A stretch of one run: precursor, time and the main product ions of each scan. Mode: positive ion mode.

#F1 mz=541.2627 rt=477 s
• 104.045 9
• 118.058 9
• 265.083 9
• 270.108 9
• 277.086 9
• 284.150 9
• 299.095 9
• 300.126 14
• 312.053 9
• 312.127 16
• 322.110 21
• 330.151 9
• 331.107 8
• 377.107 9
• 389.064 9
• 404.122 9
• 480.109 9
• 523.089 11
• 526.109 10
• 538.190 13
• 539.229 19
• 541.259 1000

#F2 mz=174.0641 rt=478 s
• 86.090 153
• 102.044 197
• 103.053 363
• 104.043 258
• 115.059 148
• 130.067 1000
• 132.062 144
• 158.058 201

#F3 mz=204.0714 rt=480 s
• 89.012 95
• 95.063 141
• 99.021 118
• 103.050 399
• 104.042 376
• 114.030 186
• 114.090 163
• 115.047 133
• 116.051 1000
• 119.074 148
• 120.078 145
• 121.061 232
• 126.032 255
• 129.041 156
• 130.070 399
• 134.056 125
• 138.092 167
• 140.020 125
• 143.066 354
• 146.051 129
• 157.076 236
• 162.047 422

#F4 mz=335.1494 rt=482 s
• 88.039 284
• 99.006 227
• 101.103 223
• 120.035 246
• 124.072 369
• 127.106 237
• 136.090 265
• 181.072 322
• 255.091 526
• 263.113 393
• 271.083 355
• 275.100 521
• 286.100 294
• 288.081 365
• 292.999 227
• 299.092 242
• 300.175 1000
• 301.147 351
• 316.097 616
• 317.117 616
• 318.101 298
• 332.337 232

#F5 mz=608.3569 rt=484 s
• 133.080 164
• 265.114 205
• 272.100 162
• 281.071 153
• 286.108 189
• 287.094 228
• 289.083 169
• 292.042 160
• 308.133 201
• 309.164 235
• 311.136 219
• 317.088 240
• 323.103 208
• 340.148 192
• 351.143 176
• 377.104 151
• 387.166 146
• 391.129 249
• 396.112 185
• 523.181 158
• 591.316 1000
• 592.320 521

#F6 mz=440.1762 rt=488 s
• 97.065 77
• 104.051 75
• 108.051 94
• 110.071 138
• 122.071 171
• 123.073 120
• 265.092 209
• 275.170 81
• 299.085 120
• 307.092 132
• 308.104 96
• 320.125 90
• 341.066 104
• 377.165 88
• 393.150 86
• 403.111 90
• 405.161 135
• 408.152 91
• 424.142 86
• 425.275 77
• 438.177 230
• 440.174 1000

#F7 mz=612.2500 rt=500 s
• 120.046 351
• 288.144 169
• 309.117 256
• 323.111 135
• 324.102 89
• 328.122 98
• 343.103 245
• 345.135 103
• 346.152 132
• 348.150 198
• 349.126 199
• 350.144 93
• 366.137 659
• 367.145 372
• 368.091 124
• 402.106 1000
• 403.117 300
• 420.118 496
• 421.116 88
• 443.134 371
• 444.128 103
• 610.201 107

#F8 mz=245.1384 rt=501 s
• 91.050 58
• 97.038 49
• 98.054 209
• 103.051 714
• 104.055 64
• 105.070 47
• 112.024 70
• 115.053 46
• 117.055 28
• 118.062 22
• 120.079 1000
• 121.081 119
• 125.068 84
• 126.048 32
• 131.050 41
• 137.071 55
• 148.075 22
• 153.071 54
• 154.074 139
• 172.111 22

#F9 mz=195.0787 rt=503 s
• 91.032 104
• 93.040 254
• 94.058 185
• 97.073 301
• 103.049 694
• 104.057 694
• 107.081 208
• 108.091 289
• 112.066 243
• 115.051 266
• 121.058 878
• 122.082 133
• 124.038 208
• 125.068 1000
• 126.056 156
• 132.076 162
• 134.060 312
• 137.054 301
• 147.093 168
• 149.137 121

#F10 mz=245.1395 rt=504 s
• 91.049 48
• 93.065 22
• 97.041 29
• 98.053 186
• 99.059 27
• 103.051 695
• 104.054 88
• 105.067 56
• 112.025 66
• 115.061 22
• 118.064 25
• 119.067 26
• 120.079 1000
• 121.082 92
• 125.068 53
• 130.067 21
• 131.050 22
• 132.073 24
• 137.068 43
• 153.067 43
• 154.074 171

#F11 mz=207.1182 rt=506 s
• 91.050 126
• 92.054 48
• 93.050 21
• 94.057 81
• 102.038 43
• 103.052 562
• 104.056 91
• 106.063 457
• 107.071 55
• 114.055 276
• 115.058 28
• 117.053 81
• 118.062 171
• 119.068 59
• 120.056 52
• 121.082 24
• 128.051 43
• 130.062 1000
• 131.064 80
• 132.070 29
• 148.075 204
• 149.078 27

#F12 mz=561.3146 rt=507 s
• 98.087 85
• 103.035 482
• 116.105 241
• 120.060 78
• 133.090 127
• 271.090 78
• 273.177 248
• 274.179 97
• 283.171 119
• 287.098 265
• 288.126 457
• 289.150 120
• 291.097 113
• 295.162 1000
• 296.155 169
• 299.126 110
• 316.120 101
• 317.110 118
• 318.090 81
• 331.101 111
• 547.336 652
• 559.239 128

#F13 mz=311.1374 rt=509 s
• 106.049 307
• 107.059 347
• 109.068 267
• 110.051 560
• 130.063 300
• 132.041 287
• 134.057 267
• 139.033 273
• 142.069 360
• 169.095 300
• 267.226 360
• 268.054 367
• 273.111 293
• 277.053 473
• 279.080 507
• 285.126 374
• 291.087 794
• 292.116 660
• 293.091 1000
• 294.098 554
• 297.082 353
• 309.116 780

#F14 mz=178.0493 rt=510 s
• 91.048 400
• 93.074 411
• 94.065 589
• 100.074 295
• 102.043 453
• 103.058 1000
• 104.962 158
• 105.027 389
• 106.073 421
• 109.006 211
• 116.057 274
• 117.051 189
• 120.078 568
• 121.080 453
• 122.131 126
• 125.967 179
• 132.057 326
• 135.090 379
• 139.082 368
• 140.094 221

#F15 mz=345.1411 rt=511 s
• 91.048 110
• 92.053 102
• 104.054 45
• 119.052 47
• 194.062 40
• 268.116 45
• 282.083 57
• 283.121 52
• 286.091 40
• 296.096 53
• 297.141 46
• 302.140 51
• 309.125 55
• 310.157 50
• 326.119 133
• 327.121 51
• 327.205 44
• 328.118 56
• 329.083 61
• 329.171 69
• 343.108 187
• 345.139 1000

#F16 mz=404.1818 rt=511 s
• 105.061 118
• 106.060 138
• 120.044 235
• 121.057 118
• 125.074 345
• 132.045 156
• 267.087 102
• 270.091 143
• 272.097 105
• 274.130 95
• 276.091 133
• 288.126 1000
• 295.106 89
• 298.106 113
• 301.122 90
• 316.144 158
• 328.126 135
• 343.170 171
• 369.093 126
• 387.166 115
• 388.173 97
• 402.173 108

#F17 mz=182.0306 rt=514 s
• 91.046 570
• 98.005 370
• 99.004 370
• 102.042 540
• 104.044 400
• 105.040 420
• 107.088 410
• 109.906 150
• 110.060 500
• 121.060 710
• 122.044 530
• 123.011 670
• 124.013 1000
• 124.158 140
• 129.993 450
• 136.024 840
• 137.024 880
• 139.084 370
• 140.069 580
• 164.028 670
• 165.011 420
• 166.012 430

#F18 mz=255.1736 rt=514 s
• 91.048 69
• 92.042 56
• 94.061 115
• 97.063 106
• 102.096 103
• 103.050 99
• 104.047 70
• 107.956 69
• 112.114 106
• 114.089 62
• 115.051 159
• 116.103 234
• 118.070 61
• 120.041 104
• 121.083 61
• 124.071 82
• 125.063 68
• 130.120 1000
• 131.124 65
• 137.054 70
• 145.076 70
• 253.146 66

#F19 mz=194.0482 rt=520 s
• 94.054 372
• 95.005 434
• 98.020 124
• 103.049 425
• 104.046 991
• 108.039 327
• 109.074 292
• 110.146 142
• 115.052 398
• 117.046 398
• 117.124 124
• 118.076 363
• 120.053 805
• 121.068 1000
• 123.085 363
• 125.065 301
• 130.062 841
• 132.041 478
• 135.088 274
• 136.016 186
• 148.050 566
• 149.101 407

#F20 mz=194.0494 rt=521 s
• 94.063 390
• 102.028 96
• 103.039 116
• 105.074 89
• 105.916 178
• 106.074 182
• 107.062 355
• 109.010 93
• 118.043 139
• 120.045 1000
• 121.061 563
• 122.081 147
• 123.090 193
• 126.070 104
• 128.034 216
• 130.023 154
• 135.095 201
• 136.095 185
• 140.049 124
• 148.040 541
• 149.035 162
• 177.098 166

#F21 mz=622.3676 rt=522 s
• 103.036 311
• 131.069 22
• 133.085 62
• 279.140 58
• 284.134 21
• 309.191 54
• 323.170 53
• 336.166 99
• 353.215 36
• 367.184 34
• 411.215 36
• 429.238 22
• 503.305 31
• 517.279 32
• 559.323 29
• 561.314 33
• 587.322 33
• 605.336 1000
• 606.339 293
• 607.345 49
• 622.361 889

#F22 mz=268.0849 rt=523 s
• 91.050 29
• 92.044 187
• 103.052 26
• 104.048 134
• 105.034 198
• 115.054 29
• 117.058 70
• 118.062 73
• 120.042 1000
• 121.042 152
• 122.052 24
• 128.048 50
• 130.039 113
• 131.048 31
• 132.043 95
• 138.052 84
• 146.055 171
• 148.040 570
• 149.045 44
• 176.035 106
• 194.044 65
• 266.100 54

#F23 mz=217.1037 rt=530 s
• 91.049 72
• 100.036 114
• 102.042 23
• 103.052 468
• 104.054 47
• 117.055 42
• 118.064 724
• 119.065 68
• 120.041 116
• 128.048 26
• 130.064 1000
• 131.067 102
• 140.048 28
• 157.076 94
• 158.063 49

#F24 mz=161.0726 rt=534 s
• 105.044 157
• 106.074 196
• 120.046 402
• 131.057 1000
• 133.075 510
• 134.080 500

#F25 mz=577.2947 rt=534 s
• 94.061 1000
• 105.068 298
• 124.037 224
• 130.057 210
• 256.097 180
• 257.098 151
• 274.104 933
• 275.111 241
• 286.105 541
• 287.108 195
• 290.099 253
• 306.102 170
• 324.123 180
• 342.126 404
• 343.136 169
• 358.129 148
• 360.175 175
• 363.121 260
• 416.182 403
• 434.188 259
• 452.202 288
• 466.222 203

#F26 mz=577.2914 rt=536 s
• 94.061 1000
• 119.080 161
• 138.016 270
• 156.036 239
• 256.096 192
• 268.098 159
• 272.097 235
• 274.109 976
• 275.102 199
• 286.103 595
• 290.099 245
• 318.082 146
• 336.132 158
• 361.120 148
• 362.143 175
• 363.123 155
• 372.096 140
• 416.175 153
• 434.200 408
• 452.209 184
• 466.222 201
• 575.161 237

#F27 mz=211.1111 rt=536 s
• 98.056 225
• 100.063 55
• 102.047 68
• 105.087 51
• 107.064 79
• 114.082 129
• 115.052 1000
• 119.067 51
• 120.035 53
• 128.058 96
• 130.062 192
• 135.088 49
• 139.058 53
• 140.045 210
• 142.064 56
• 145.073 55
• 146.059 103
• 154.064 511
• 155.070 264
• 181.075 181
• 182.078 173
• 192.092 53

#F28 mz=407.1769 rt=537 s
• 92.043 37
• 105.070 59
• 121.059 58
• 259.100 38
• 263.116 32
• 271.100 44
• 285.114 34
• 291.080 41
• 293.147 1000
• 294.151 157
• 295.145 44
• 298.174 32
• 305.031 44
• 327.085 56
• 346.155 42
• 361.146 43
• 387.140 33
• 389.154 107
• 390.108 48
• 391.138 44
• 405.145 98
• 407.174 722

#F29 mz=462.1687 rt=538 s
• 118.059 437
• 130.067 233
• 258.093 207
• 262.078 193
• 273.098 314
• 283.077 207
• 284.091 330
• 301.125 763
• 313.091 423
• 317.082 195
• 318.101 226
• 319.105 200
• 325.135 335
• 331.106 267
• 349.118 284
• 364.140 1000
• 365.139 421
• 427.143 226
• 443.142 272
• 444.135 453
• 446.142 500
• 460.158 535

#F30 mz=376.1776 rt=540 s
• 108.042 226
• 110.069 266
• 117.071 254
• 257.114 273
• 272.107 262
• 274.065 269
• 278.089 316
• 281.090 242
• 288.077 266
• 299.118 379
• 312.112 254
• 314.090 457
• 341.094 359
• 346.138 258
• 356.072 266
• 357.123 613
• 358.132 285
• 359.122 1000
• 360.126 336
• 361.130 410
• 373.136 269
• 374.145 680

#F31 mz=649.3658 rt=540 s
• 103.036 405
• 133.087 88
• 284.092 167
• 285.093 84
• 301.122 131
• 309.188 126
• 317.073 80
• 323.187 78
• 353.210 89
• 370.059 81
• 372.127 99
• 380.165 92
• 381.156 166
• 403.107 81
• 404.113 109
• 406.129 81
• 407.143 86
• 425.214 85
• 633.296 116
• 635.380 1000
• 636.386 98
• 649.356 223

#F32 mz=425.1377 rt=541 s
• 91.048 146
• 120.045 218
• 121.064 96
• 130.066 428
• 132.048 97
• 148.044 65
• 158.063 134
• 159.061 89
• 161.075 66
• 266.073 133
• 284.119 104
• 290.095 65
• 291.051 65
• 294.132 78
• 301.091 67
• 333.084 75
• 347.117 227
• 405.106 86
• 406.139 71
• 407.129 75
• 423.207 85
• 425.139 1000

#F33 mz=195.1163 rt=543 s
• 91.047 161
• 92.043 96
• 94.060 165
• 95.063 255
• 98.009 78
• 100.033 79
• 104.056 100
• 105.047 189
• 107.059 388
• 108.075 381
• 118.054 89
• 119.055 222
• 121.075 1000
• 123.092 92
• 132.050 79
• 133.062 79
• 134.078 79
• 135.092 294
• 136.091 118
• 149.103 94
• 150.105 172
• 195.112 85

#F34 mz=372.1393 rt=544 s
• 97.021 51
• 105.061 56
• 109.072 48
• 110.055 55
• 115.052 83
• 117.068 76
• 130.058 190
• 132.046 74
• 158.063 50
• 274.070 1000
• 275.073 80
• 276.089 53
• 291.077 71
• 292.082 661
• 293.091 155
• 294.063 57
• 353.266 53
• 354.118 72
• 355.143 79
• 356.217 61
• 370.175 137
• 372.144 685

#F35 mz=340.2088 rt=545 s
• 93.058 213
• 113.050 241
• 118.061 273
• 120.039 1000
• 122.055 213
• 129.051 213
• 130.058 361
• 132.042 222
• 244.100 227
• 262.108 213
• 263.088 222
• 278.077 222
• 282.117 213
• 295.114 305
• 306.077 213
• 321.145 245
• 322.101 305
• 323.209 347
• 324.088 361
• 324.196 222
• 327.203 255
• 338.193 731

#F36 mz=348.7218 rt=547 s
• 97.019 80
• 98.098 58
• 106.068 114
• 116.076 70
• 130.067 92
• 133.082 208
• 265.149 62
• 267.159 53
• 270.086 54
• 271.081 53
• 281.096 51
• 286.099 71
• 287.145 53
• 301.078 45
• 303.125 98
• 304.180 47
• 314.194 362
• 315.197 51
• 332.203 545
• 333.121 60
• 333.204 121
• 347.100 1000

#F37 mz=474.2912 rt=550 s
• 104.041 316
• 105.074 322
• 110.054 368
• 124.040 335
• 259.088 454
• 276.143 309
• 285.088 467
• 302.150 500
• 303.112 395
• 316.112 349
• 323.090 460
• 343.099 493
• 345.109 335
• 355.120 316
• 369.143 322
• 370.052 368
• 374.116 382
• 377.089 460
• 455.165 474
• 457.253 1000
• 459.175 572
• 472.170 474

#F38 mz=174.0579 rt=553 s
• 103.051 1000
• 107.052 424
• 115.091 446

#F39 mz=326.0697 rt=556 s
• 104.044 50
• 120.044 42
• 122.034 37
• 134.095 40
• 146.057 62
• 186.101 38
• 259.088 63
• 260.094 50
• 267.191 41
• 269.074 40
• 272.049 41
• 282.090 67
• 282.216 40
• 290.041 216
• 291.047 126
• 296.049 40
• 306.009 42
• 306.109 42
• 307.112 95
• 308.059 1000
• 309.071 273
• 310.064 99

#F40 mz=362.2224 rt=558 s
• 103.041 57
• 107.068 27
• 120.052 26
• 130.062 314
• 131.066 76
• 132.077 40
• 133.084 63
• 284.138 1000
• 285.137 90
• 301.097 32
• 314.134 24
• 317.092 24
• 328.089 21
• 347.109 64
• 360.136 42

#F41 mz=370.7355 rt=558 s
• 87.038 113
• 89.054 251
• 115.051 165
• 120.042 352
• 121.063 119
• 125.016 123
• 130.067 119
• 131.070 134
• 133.088 1000
• 135.043 119
• 274.073 144
• 284.143 174
• 309.184 149
• 327.198 155
• 329.136 138
• 335.161 111
• 337.114 138
• 351.140 117
• 352.089 226
• 353.134 159
• 355.110 176
• 369.167 195

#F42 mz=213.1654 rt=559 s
• 86.086 405
• 91.052 209
• 94.062 164
• 96.021 223
• 98.063 523
• 100.077 754
• 104.049 241
• 107.060 359
• 109.061 218
• 112.037 245
• 113.032 491
• 114.093 486
• 115.056 655
• 116.059 191
• 120.038 423
• 129.086 205
• 130.070 168
• 140.146 1000
• 141.141 414
• 165.055 209
• 166.126 255
• 168.133 182

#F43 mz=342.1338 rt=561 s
• 91.053 30
• 105.043 33
• 114.086 26
• 115.057 52
• 120.041 26
• 122.030 33
• 137.064 32
• 154.070 23
• 156.104 23
• 161.054 37
• 206.089 23
• 282.129 39
• 296.103 23
• 299.113 23
• 300.120 33
• 306.098 26
• 308.153 31
• 310.109 28
• 314.191 47
• 325.114 54
• 340.095 29
• 342.130 1000

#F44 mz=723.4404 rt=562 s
• 103.037 299
• 276.067 154
• 278.103 150
• 279.129 176
• 284.142 648
• 298.090 167
• 309.185 357
• 329.136 255
• 336.071 152
• 353.215 207
• 367.195 227
• 385.203 396
• 407.169 236
• 438.157 267
• 439.160 275
• 440.131 172
• 441.135 174
• 442.121 300
• 707.364 1000
• 708.384 322
• 721.275 223
• 723.434 907

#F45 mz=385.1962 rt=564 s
• 106.072 182
• 111.048 213
• 116.103 1000
• 118.067 178
• 125.058 426
• 181.050 189
• 252.081 415
• 279.068 102
• 284.043 102
• 286.076 144
• 308.184 137
• 310.089 166
• 315.102 109
• 323.108 153
• 326.114 124
• 337.124 104
• 341.110 106
• 365.116 104
• 366.099 127
• 367.163 168
• 368.120 204
• 383.144 257

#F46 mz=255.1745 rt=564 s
• 93.056 54
• 94.059 203
• 95.008 51
• 102.047 62
• 105.029 92
• 106.066 104
• 107.070 61
• 110.059 1000
• 111.051 106
• 114.032 64
• 116.049 90
• 118.055 70
• 119.070 70
• 120.041 138
• 121.075 306
• 122.080 183
• 123.079 55
• 135.090 79
• 138.052 289
• 139.061 91
• 146.065 52
• 147.084 116

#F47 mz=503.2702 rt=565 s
• 93.068 374
• 105.062 223
• 109.063 262
• 120.040 257
• 130.060 478
• 131.085 327
• 274.101 361
• 276.128 396
• 284.139 708
• 285.144 290
• 288.127 1000
• 289.127 334
• 291.096 297
• 292.114 302
• 316.118 262
• 323.127 220
• 347.106 381
• 454.217 297
• 460.172 324
• 471.235 252
• 472.250 220
• 501.188 401

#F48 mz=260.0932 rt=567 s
• 91.049 110
• 92.044 98
• 93.056 45
• 97.023 133
• 102.032 37
• 103.046 44
• 104.048 58
• 105.064 41
• 106.066 112
• 107.059 50
• 109.094 49
• 115.051 81
• 116.053 60
• 117.057 127
• 118.061 37
• 120.044 546
• 121.043 83
• 128.056 98
• 129.052 58
• 130.044 101
• 144.072 62
• 260.090 1000

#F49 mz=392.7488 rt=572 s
• 92.039 46
• 120.041 1000
• 121.042 47
• 133.083 508
• 147.088 191
• 258.073 60
• 259.184 322
• 263.085 105
• 283.174 89
• 295.064 67
• 304.044 52
• 314.095 49
• 316.156 55
• 328.104 66
• 349.701 53
• 356.070 52
• 357.173 47
• 374.098 78
• 375.137 211
• 376.172 69
• 378.109 59
• 391.171 167

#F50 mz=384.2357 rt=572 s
• 97.070 356
• 104.041 385
• 105.024 263
• 111.042 268
• 116.105 517
• 117.107 263
• 121.036 439
• 125.057 454
• 133.083 1000
• 141.110 268
• 146.065 337
• 297.121 268
• 332.154 273
• 346.190 259
• 348.072 263
• 349.101 342
• 351.258 302
• 365.091 307
• 367.186 429
• 374.173 259
• 382.134 478
• 382.473 259

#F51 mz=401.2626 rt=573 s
• 108.080 66
• 117.088 159
• 120.042 93
• 131.067 72
• 133.089 1000
• 134.088 97
• 265.069 94
• 265.172 104
• 266.098 76
• 283.079 129
• 283.170 109
• 308.119 67
• 309.200 88
• 324.935 70
• 339.097 92
• 341.117 84
• 366.099 65
• 371.216 111
• 384.734 98
• 385.098 104
• 397.241 62
• 399.165 172

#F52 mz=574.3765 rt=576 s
• 263.064 19
• 294.092 17
• 304.127 18
• 305.094 20
• 307.143 19
• 312.127 25
• 324.106 17
• 332.149 22
• 334.142 19
• 341.096 23
• 342.125 19
• 361.112 24
• 362.121 18
• 363.179 18
• 380.280 18
• 412.319 35
• 480.124 19
• 558.166 24
• 558.392 23
• 572.160 55
• 572.354 19
• 574.369 1000

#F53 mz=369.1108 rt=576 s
• 78.965 234
• 106.076 209
• 133.043 291
• 252.054 283
• 270.061 1000
• 275.099 271
• 278.090 229
• 288.061 598
• 289.087 250
• 304.124 385
• 305.054 828
• 306.059 475
• 309.139 299
• 324.163 348
• 334.134 221
• 338.093 217
• 344.128 225
• 349.121 443
• 350.120 353
• 351.151 266
• 353.113 598
• 367.143 660

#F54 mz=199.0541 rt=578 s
• 89.029 155
• 91.046 168
• 93.057 178
• 98.081 175
• 101.037 162
• 103.056 266
• 106.057 125
• 107.052 498
• 108.062 209
• 109.052 145
• 111.083 178
• 113.056 168
• 115.051 1000
• 116.054 522
• 117.065 636
• 121.085 175
• 126.038 172
• 145.065 111
• 148.029 141
• 153.064 118
• 154.064 178
• 158.078 195

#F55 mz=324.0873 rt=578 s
• 91.052 373
• 103.061 253
• 115.038 245
• 120.036 357
• 121.070 216
• 123.986 199
• 129.070 361
• 137.070 207
• 259.083 220
• 262.114 411
• 278.118 220
• 280.099 481
• 290.044 959
• 291.064 212
• 294.084 817
• 299.097 203
• 304.103 817
• 305.102 1000
• 307.145 332
• 308.055 324
• 308.145 473
• 322.130 535

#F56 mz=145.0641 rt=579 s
• 91.047 412
• 102.049 186
• 103.076 95
• 113.020 146
• 115.057 1000
• 116.046 90
• 117.028 111
• 127.040 181

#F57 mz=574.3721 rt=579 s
• 98.091 60
• 120.049 42
• 267.102 37
• 270.092 38
• 281.119 33
• 284.098 34
• 297.088 40
• 301.998 41
• 309.100 34
• 333.128 74
• 334.138 53
• 361.141 42
• 377.162 36
• 380.282 37
• 392.069 33
• 412.328 36
• 414.330 32
• 439.119 32
• 554.165 36
• 572.129 56
• 572.347 58
• 574.374 1000

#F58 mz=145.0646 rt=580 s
• 91.048 969
• 99.041 351
• 112.020 278
• 113.031 701
• 115.052 917
• 117.063 1000
• 129.047 691

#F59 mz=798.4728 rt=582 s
• 103.039 117
• 309.188 39
• 323.163 25
• 325.077 26
• 331.078 25
• 342.111 23
• 353.212 45
• 371.225 22
• 400.082 25
• 435.140 25
• 441.260 25
• 447.145 21
• 477.043 23
• 482.118 22
• 499.283 21
• 519.225 23
• 736.458 24
• 781.434 230
• 782.441 165
• 783.464 88
• 784.192 23
• 798.464 1000

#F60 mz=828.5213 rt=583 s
• 131.068 19
• 133.087 71
• 134.084 18
• 296.134 17
• 309.168 21
• 353.210 45
• 354.221 32
• 355.220 20
• 397.256 29
• 441.277 53
• 485.307 17
• 486.297 19
• 513.223 20
• 618.365 19
• 662.449 20
• 811.488 274
• 812.490 511
• 812.728 27
• 813.489 137
• 814.487 38
• 822.038 31
• 828.515 1000

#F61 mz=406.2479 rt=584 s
• 103.040 725
• 122.050 366
• 133.082 754
• 152.047 366
• 197.082 373
• 255.056 443
• 264.076 465
• 280.110 613
• 284.107 880
• 290.134 373
• 304.115 584
• 315.104 592
• 328.143 500
• 332.111 514
• 334.091 373
• 351.159 704
• 358.151 394
• 373.077 430
• 376.136 584
• 388.116 788
• 390.141 993
• 404.190 1000

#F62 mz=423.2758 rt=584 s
• 94.061 83
• 129.054 118
• 131.065 93
• 133.087 1000
• 260.090 123
• 265.172 134
• 270.093 128
• 282.082 96
• 283.173 252
• 288.101 140
• 298.071 82
• 309.183 158
• 327.194 293
• 353.217 390
• 362.125 159
• 371.234 105
• 379.207 104
• 390.155 98
• 392.243 105
• 397.249 158
• 405.144 194
• 407.181 235

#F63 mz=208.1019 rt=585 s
• 91.049 57
• 92.047 75
• 93.052 61
• 94.059 136
• 102.042 57
• 103.051 237
• 104.056 54
• 105.054 58
• 115.049 146
• 116.048 53
• 117.056 283
• 118.063 341
• 119.069 68
• 120.042 1000
• 130.063 820
• 131.069 429
• 132.062 45
• 137.045 80
• 143.069 45
• 144.078 282
• 145.090 61
• 146.096 193

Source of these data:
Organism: Streptomyces
Acquired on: micrOTOF-Q II
Medium: A1 liquid medium
Material: bacterial culture extract
Extract: ethyl acetate
Insecticidal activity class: A
Method: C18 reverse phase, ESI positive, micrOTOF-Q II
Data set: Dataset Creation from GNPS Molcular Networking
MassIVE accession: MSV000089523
